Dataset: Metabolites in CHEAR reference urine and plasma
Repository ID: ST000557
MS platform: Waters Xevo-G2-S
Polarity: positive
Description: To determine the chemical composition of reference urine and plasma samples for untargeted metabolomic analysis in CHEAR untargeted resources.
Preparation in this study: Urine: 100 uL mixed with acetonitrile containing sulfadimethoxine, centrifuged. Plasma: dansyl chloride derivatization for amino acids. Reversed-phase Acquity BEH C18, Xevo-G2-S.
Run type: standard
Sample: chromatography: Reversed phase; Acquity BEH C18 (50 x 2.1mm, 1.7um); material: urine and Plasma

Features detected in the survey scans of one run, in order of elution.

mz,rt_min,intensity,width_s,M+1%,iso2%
276.148,7.63,1.5e2,12,-,-
338.355,7.65,2.2e2,9,-,-
200.207,7.65,1.4e2,11,-,-
476.299,7.68,2.4e2,5,-,-
475.268,7.68,2.0e2,9,-,-
105.026,7.68,1.9e2,6,-,-
707.328,7.68,1.6e2,8,-,-
326.389,7.68,1.5e2,9,-,-
119.064,7.70,2.8e2,4,-,-
708.307,7.70,2.1e2,21,-,-
473.263,7.70,1.7e2,18,-,-
337.529,7.71,2.8e2,12,-,-
301.096,7.71,2.8e2,6,-,-
161.093,7.71,2.6e2,11,-,-
337.766,7.71,2.1e2,6,-,-
133.061,7.71,9.8e1,10,-,-
365.630,7.73,3.0e2,11,-,-
652.250,7.73,2.5e2,9,-,-
482.088,7.73,2.2e2,8,-,-
339.147,7.73,1.8e2,8,-,-
339.090,7.73,1.8e2,8,-,-
382.120,7.73,1.6e2,7,-,-
194.108,7.73,9.2e1,8,-,-
368.039,7.75,3.1e2,7,-,-
338.344,7.75,2.6e2,17,-,-
680.218,7.75,2.5e2,12,-,-
643.214,7.75,1.6e2,9,-,-
178.119,7.75,1.4e2,7,-,-
116.048,7.75,1.4e2,13,-,-
652.199,7.77,2.7e2,16,-,-
367.052,7.77,2.3e2,16,-,-
482.069,7.77,1.9e2,8,-,-
165.082,7.77,1.6e2,8,-,-
399.256,7.77,1.5e2,4,-,-
366.374,7.79,2.5e2,10,-,-
337.027,7.79,2.1e2,10,-,-
707.340,7.79,1.8e2,7,-,-
161.101,7.79,1.5e2,21,-,-
221.028,7.80,2.9e2,14,-,-
663.482,7.80,1.5e2,13,-,-
303.099,7.80,1.2e2,9,-,-
353.104,7.82,2.6e2,5,-,-
681.261,7.82,2.0e2,12,-,-
337.036,7.82,1.5e2,10,-,-
368.053,7.84,3.1e2,10,-,-
149.155,7.84,1.4e2,8,-,-
144.982,7.84,1.3e2,12,-,-
484.109,7.85,3.2e2,8,-,-
124.088,7.85,2.9e2,17,-,-
587.162,7.85,2.4e2,10,-,-
475.310,7.85,1.7e2,6,-,-
680.226,7.87,2.9e2,10,-,-
651.273,7.87,2.8e2,11,45,-
275.075,7.87,2.1e2,5,-,-
338.339,7.89,3.2e2,12,-,-
482.078,7.89,2.7e2,7,-,-
143.054,7.89,2.5e2,9,-,-
338.268,7.89,2.2e2,17,-,-
663.461,7.89,2.0e2,19,-,-
202.181,7.89,1.9e2,12,-,-
365.196,7.89,1.8e2,14,-,-
277.189,7.89,1.8e2,10,-,-
337.535,7.89,1.6e2,9,-,-
663.435,7.89,1.3e2,6,-,-
587.134,7.90,3.3e2,10,-,-
365.342,7.90,1.7e2,13,-,-
116.052,7.90,1.6e2,9,-,-
664.483,7.90,1.4e2,10,-,-
708.267,7.90,1.1e2,7,-,-
651.264,7.92,3.3e2,7,-,-
178.123,7.92,1.8e2,7,-,-
589.098,7.92,1.8e2,7,-,-
276.150,7.92,1.7e2,7,-,-
587.074,7.94,2.2e2,6,-,-
118.086,7.94,2.1e2,12,-,-
366.392,7.94,1.7e2,9,-,-
149.160,7.94,1.4e2,6,-,-
165.089,7.94,1.2e2,9,-,-
303.109,7.95,2.7e2,6,-,-
303.143,7.95,2.3e2,4,-,-
708.288,7.95,2.3e2,8,-,-
367.167,7.95,1.6e2,9,-,-
171.155,7.95,1.2e2,14,-,-
707.315,7.97,2.9e2,7,-,-
105.044,7.97,2.0e2,10,-,-
221.028,7.99,2.6e2,6,-,-
146.984,7.99,1.4e2,5,-,-
663.504,7.99,1.3e2,8,-,-
